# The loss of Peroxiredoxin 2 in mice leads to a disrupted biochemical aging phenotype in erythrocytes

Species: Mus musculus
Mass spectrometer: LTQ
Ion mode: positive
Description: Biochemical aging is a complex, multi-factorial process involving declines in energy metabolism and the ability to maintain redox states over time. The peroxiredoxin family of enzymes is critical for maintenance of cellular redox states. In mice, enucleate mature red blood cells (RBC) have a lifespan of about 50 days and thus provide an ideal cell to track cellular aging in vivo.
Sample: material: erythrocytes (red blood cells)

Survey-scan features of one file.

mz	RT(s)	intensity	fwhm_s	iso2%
757.7	339	4.0e4	4	-
544.0	339	3.0e4	3	-
213.1	339	2.8e4	3	-
743.8	339	2.7e4	3	-
569.2	339	2.5e4	4	-
576.2	339	2.4e4	4	-
699.2	339	2.0e4	4	-
859.3	339	1.8e4	4	-
797.3	339	1.8e4	6	-
871.8	339	1.7e4	2	-
729.4	339	1.4e4	8	-
264.2	339	1.3e4	4	-
313.1	340	6.1e4	2	-
737.9	340	4.1e4	1	-
335.3	340	4.0e4	4	-
783.2	340	3.9e4	3	-
306.2	340	3.7e4	3	-
737.4	340	2.9e4	6	-
358.2	340	2.8e4	11	-
831.8	340	2.5e4	4	-
179.2	340	2.5e4	5	-
342.3	340	2.4e4	4	-
919.7	340	2.3e4	4	-
285.2	340	2.3e4	4	-
281.2	340	2.3e4	5	-
288.2	340	2.1e4	11	-
262.2	340	2.0e4	6	-
903.7	340	1.9e4	4	-
222.0	340	1.6e4	3	-
247.1	340	1.6e4	6	-
290.2	340	1.4e4	5	-
631.8	340	1.3e4	4	-
795.8	340	1.3e4	2	-
513.5	340	1.2e4	3	-
226.2	340	9.9e3	4	-
329.4	340	7.2e4	6	-
205.1	340	7.2e4	24	-
754.9	340	6.0e4	3	-
436.0	340	3.6e4	4	-
665.8	340	3.4e4	3	-
722.1	340	3.2e4	4	-
860.3	340	3.2e4	4	-
720.0	340	3.0e4	2	-
740.5	340	2.7e4	4	-
638.4	340	2.6e4	3	-
679.5	340	2.3e4	3	-
596.2	340	2.1e4	2	-
819.8	340	2.1e4	7	-
728.8	340	2.0e4	3	-
311.3	340	2.0e4	3	-
176.1	340	1.8e4	5	-
289.2	340	1.7e4	5	-
686.5	340	1.6e4	4	-
916.0	340	1.5e4	4	-
250.3	340	1.4e4	3	-
194.3	340	1.4e4	6	-
492.1	341	6.1e4	4	-
171.2	341	5.3e4	19	-
206.1	341	4.8e4	20	-
505.5	341	2.9e4	4	-
678.4	341	2.5e4	4	-
558.3	341	2.4e4	2	-
188.1	341	2.3e4	16	-
773.4	341	2.2e4	3	-
465.2	341	2.1e4	3	-
681.8	341	1.6e4	6	-
148.1	341	1.5e4	4	-
873.9	341	6.2e4	3	-
698.3	341	4.3e4	2	-
283.3	341	4.0e4	2	-
722.6	341	3.3e4	6	-
501.3	341	2.6e4	3	-
507.7	341	2.3e4	4	-
650.2	341	2.3e4	6	-
732.4	341	2.3e4	4	-
901.7	341	2.2e4	2	-
506.7	341	2.1e4	3	-
550.2	341	1.9e4	3	-
340.3	341	1.4e4	4	-
783.7	341	5.5e4	5	-
879.6	341	5.0e4	4	-
877.6	341	4.8e4	9	-
563.4	341	4.6e4	2	-
160.3	341	4.6e4	4	-
530.4	341	3.9e4	2	-
888.2	341	3.2e4	3	-
665.7	341	2.7e4	2	-
775.4	341	2.5e4	3	-
383.2	341	2.3e4	3	-
822.7	341	2.1e4	2	-
565.3	341	1.9e4	4	-
651.2	341	1.8e4	3	-
669.4	341	1.5e4	5	-
261.2	341	1.5e4	2	-
882.9	341	1.5e4	4	-
618.6	341	1.4e4	3	-
867.6	341	1.4e4	2	-
286.2	341	1.4e4	2	-
893.9	341	1.4e4	4	-
193.1	341	1.2e4	3	-
746.2	341	1.1e4	3	-
875.5	342	7.3e4	4	-
210.2	342	5.9e4	5	-
348.2	342	3.8e4	3	-
412.7	342	3.6e4	4	-
751.5	342	3.0e4	7	-
304.2	342	2.8e4	4	-
215.2	342	2.7e4	6	-
820.4	342	2.5e4	5	-
624.3	342	2.5e4	6	-
866.2	342	2.4e4	5	-
772.8	342	2.4e4	6	-
327.2	342	2.4e4	11	-
515.5	342	2.4e4	3	-
494.1	342	2.3e4	4	-
511.3	342	2.3e4	4	-
702.2	342	2.3e4	3	-
673.5	342	2.2e4	8	-
881.6	342	2.1e4	2	-
529.4	342	2.1e4	3	-
448.3	342	1.7e4	5	-
753.4	342	1.6e4	6	-
581.4	342	1.6e4	4	-
486.4	342	1.6e4	3	-
727.5	342	1.5e4	2	-
894.7	342	1.4e4	2	-
236.1	342	1.3e4	3	-
662.3	342	1.3e4	4	-
242.2	342	1.2e4	3	-
118.3	342	1.2e4	4	-
676.3	342	5.4e4	3	-
786.7	342	4.2e4	2	-
687.3	342	3.0e4	3	-
492.3	342	2.8e4	4	-
892.4	342	2.8e4	3	-
843.7	342	2.7e4	13	-
817.8	342	2.6e4	2	-
623.6	342	2.6e4	4	-
591.4	342	2.4e4	4	-
267.3	342	2.1e4	10	-
585.3	342	2.1e4	4	-
744.4	342	1.9e4	3	-
771.2	342	1.8e4	3	-
404.2	342	1.8e4	7	-
648.5	342	1.7e4	3	-
274.1	342	1.7e4	9	-
277.3	342	1.3e4	3	-
489.4	343	5.2e4	4	-
346.2	343	5.0e4	2	-
767.0	343	4.8e4	3	-
513.1	343	3.0e4	2	-
381.8	343	2.6e4	5	-
622.1	343	2.4e4	4	-
499.4	343	1.8e4	4	-
450.2	343	4.4e4	4	-
769.1	343	3.0e4	3	-
295.7	343	2.6e4	2	-
232.1	343	2.5e4	5	-
718.3	343	2.4e4	2	-
809.6	343	3.5e4	5	-
349.4	343	2.6e4	5	-
584.3	343	2.5e4	2	-
634.3	343	2.3e4	3	-
621.2	343	1.7e4	3	-
730.2	343	1.4e4	6	-
626.1	344	5.8e4	3	-
800.5	344	4.8e4	10	-
552.5	344	4.5e4	3	-
780.8	344	3.2e4	4	-
310.2	344	3.1e4	5	-
633.5	344	3.0e4	3	-
555.5	344	2.8e4	2	-
556.3	344	2.8e4	5	-
623.2	344	2.4e4	7	-
615.2	344	2.2e4	2	-
535.4	344	1.5e4	3	-
796.5	344	6.4e4	2	-
795.6	344	5.2e4	4	-
632.2	344	4.2e4	3	-
583.5	344	3.6e4	2	-
587.2	344	3.0e4	8	-
635.5	344	2.7e4	9	-
628.2	344	2.2e4	5	-
292.1	344	2.1e4	8	-
786.2	344	2.1e4	2	-
592.3	344	2.0e4	3	-
695.3	344	1.7e4	2	-
641.2	344	1.6e4	4	-
807.8	345	6.4e4	2	-
501.5	345	4.8e4	2	-
553.2	345	4.0e4	3	-
590.2	345	3.9e4	3	-
799.8	345	3.5e4	6	-
636.4	345	3.4e4	7	-
400.2	345	2.4e4	9	-
717.4	345	2.3e4	9	-
640.3	345	1.9e4	7	-
727.8	345	1.8e4	10	-
655.6	345	1.5e4	4	-
561.6	345	1.5e4	2	-
496.2	345	6.7e4	2	-
452.2	345	6.0e4	2	-
878.5	345	5.7e4	8	-
368.2	345	5.2e4	3	-
301.2	345	4.0e4	6	-
608.3	345	3.4e4	6	-
428.1	345	3.4e4	3	-
818.9	345	3.3e4	2	-
630.1	345	3.1e4	2	-
425.4	345	2.8e4	3	-
763.9	345	2.3e4	3	-
416.3	345	2.2e4	5	-
700.3	345	2.2e4	2	-
437.2	345	1.9e4	2	-
774.7	345	1.9e4	3	-
340.2	345	1.7e4	4	-
116.2	345	1.5e4	9	-
644.5	345	1.3e4	4	-
686.8	345	1.2e4	4	-
507.7	345	9.9e3	2	-
842.2	345	5.9e4	3	-
832.4	345	5.5e4	4	-
834.7	345	5.5e4	3	-
809.3	345	4.9e4	6	-
343.4	345	4.6e4	2	-
341.4	345	2.8e4	3	-
132.2	345	2.5e4	10	-
572.4	345	2.2e4	5	-
296.1	345	2.1e4	7	-
618.7	345	1.9e4	4	-
220.1	345	1.7e4	10	-
381.4	345	1.6e4	6	-
745.6	345	1.6e4	2	-
569.4	345	1.5e4	5	-
696.6	345	1.5e4	5	-
658.3	345	1.4e4	3	-
145.2	345	1.2e4	5	-
239.2	346	3.0e4	10	-
228.2	346	2.8e4	6	-
346.0	346	2.6e4	4	-
780.3	346	2.5e4	5	-
565.7	346	2.5e4	4	-
405.6	346	2.5e4	6	-
402.3	346	2.3e4	5	-
148.3	346	2.3e4	5	-
753.9	346	2.2e4	3	-
643.0	346	2.0e4	4	-
914.5	346	1.8e4	5	-
927.7	346	1.5e4	4	-
260.1	346	1.5e4	6	-
534.3	346	1.4e4	2	-
824.5	346	5.4e4	3	-
385.4	346	4.8e4	4	-
866.6	346	4.2e4	2	-
364.2	346	4.1e4	2	-
844.4	346	4.0e4	4	-
336.4	346	4.0e4	4	-
320.2	346	3.8e4	3	-
838.5	346	3.7e4	3	-
349.3	346	3.1e4	4	-
585.9	346	2.9e4	4	-
861.4	346	2.7e4	2	-
612.3	346	1.9e4	4	-
118.2	346	1.8e4	9	-
778.5	346	1.8e4	5	-
607.5	346	1.7e4	7	-
871.1	346	1.4e4	4	-
138.1	346	1.3e4	5	-
385.9	346	7.4e4	3	-
835.2	346	6.4e4	2	-
877.5	346	6.1e4	8	-
435.5	346	5.7e4	4	-
423.2	346	5.7e4	2	-
203.1	346	5.3e4	24	-
879.6	346	4.5e4	6	-
678.4	346	3.8e4	3	-
365.4	346	3.7e4	3	-
863.2	346	3.6e4	2	-
194.3	346	2.8e4	3	-
732.3	346	2.7e4	3	-
231.1	346	2.4e4	9	-
822.8	346	2.0e4	2	-
785.5	346	1.9e4	2	-
254.2	346	1.7e4	8	-
573.4	346	1.7e4	4	-
294.5	346	1.1e4	2	-
842.5	347	5.9e4	4	-
390.3	347	4.4e4	4	-
468.2	347	3.5e4	4	-
424.2	347	3.1e4	9	-
905.9	347	2.8e4	3	-
502.4	347	2.8e4	9	-
725.2	347	2.3e4	3	-
701.5	347	2.2e4	4	-
226.2	347	1.9e4	8	-
262.2	347	1.8e4	8	-
510.4	347	1.7e4	4	-
759.4	347	1.5e4	3	-
275.2	347	1.4e4	3	-
195.0	347	5.8e4	14	-
650.7	347	3.0e4	4	-
507.3	347	2.5e4	6	-
738.5	347	2.2e4	5	-
513.3	347	1.8e4	2	-
926.5	347	1.5e4	4	-
241.2	347	1.4e4	5	-
684.9	347	1.3e4	4	-
907.6	347	1.2e4	4	-
715.3	347	1.1e4	3	-
830.4	348	6.2e4	6	-
498.3	348	4.6e4	4	-
870.5	348	3.8e4	6	-
585.1	348	3.4e4	3	-
298.3	348	3.0e4	8	-
457.2	348	2.2e4	7	-
540.2	348	2.2e4	4	-
512.2	348	2.2e4	2	-
131.2	348	2.2e4	12	-
230.1	348	2.1e4	12	-
170.2	348	2.1e4	9	-
443.1	348	2.1e4	6	-
218.1	348	2.1e4	13	-
319.3	348	1.9e4	8	-
679.3	348	1.8e4	7	-
541.2	348	1.6e4	7	-
865.2	348	1.6e4	4	-
755.5	348	1.5e4	6	-
794.4	348	1.3e4	4	-
933.7	348	1.1e4	3	-
467.3	348	6.7e4	2	-
901.8	348	4.8e4	2	-
382.2	348	3.7e4	7	-
883.0	348	3.3e4	4	-
881.8	348	3.0e4	5	-
666.4	348	3.0e4	6	-
160.3	348	2.9e4	3	-
189.1	348	2.5e4	32	-
537.5	348	1.8e4	8	-
282.1	348	1.5e4	4	-
521.1	348	1.4e4	2	-
871.4	348	4.2e4	4	-
532.0	348	2.8e4	6	-
178.1	348	2.0e4	14	-
629.6	348	1.9e4	3	-
533.2	349	4.1e4	3	-
532.3	349	3.0e4	5	-
343.2	349	2.9e4	4	-
461.5	349	2.4e4	2	-
905.2	349	2.4e4	2	-
881.5	349	2.4e4	5	-
904.4	349	2.2e4	4	-
495.8	349	2.0e4	2	-
430.3	349	2.0e4	15	-
914.1	349	1.9e4	5	-
326.2	349	1.7e4	3	-
719.5	349	1.6e4	8	-
895.1	349	1.4e4	5	-
868.5	349	6.1e4	5	-
838.6	349	4.6e4	6	-
434.9	349	4.1e4	4	-
269.2	349	2.1e4	9	-
386.3	349	2.0e4	4	-
190.2	349	2.0e4	16	-
403.3	349	1.8e4	7	-
134.2	349	1.5e4	10	-
263.2	349	1.4e4	2	-
630.4	349	1.4e4	3	-
672.3	350	4.8e4	5	-
196.0	350	4.7e4	24	-
159.2	350	2.7e4	8	-
823.3	350	2.2e4	2	-
640.6	350	2.1e4	6	-
681.7	350	2.1e4	3	-
686.4	350	1.7e4	2	-
596.2	350	1.7e4	5	-
333.3	350	1.6e4	5	-
641.4	350	1.6e4	5	-
222.2	350	1.5e4	7	-
369.4	350	7.4e4	2	-
375.3	350	6.9e4	3	-
149.0	350	6.0e4	14	-
376.3	350	3.7e4	4	-
610.0	350	3.6e4	3	-
268.2	350	3.4e4	14	-
318.2	350	3.3e4	3	-
665.6	350	3.0e4	9	-
649.6	350	2.9e4	8	-
158.3	350	2.5e4	4	-
611.0	350	2.4e4	2	-
711.6	350	2.4e4	3	-
642.4	350	2.2e4	6	-
163.1	350	2.1e4	13	-
577.3	350	2.1e4	7	-
705.6	350	2.1e4	3	-
775.8	350	2.1e4	7	-
652.3	350	2.0e4	4	-
252.1	350	2.0e4	3	-
687.3	350	2.0e4	6	-
519.3	350	2.0e4	10	-
348.3	350	1.8e4	4	-
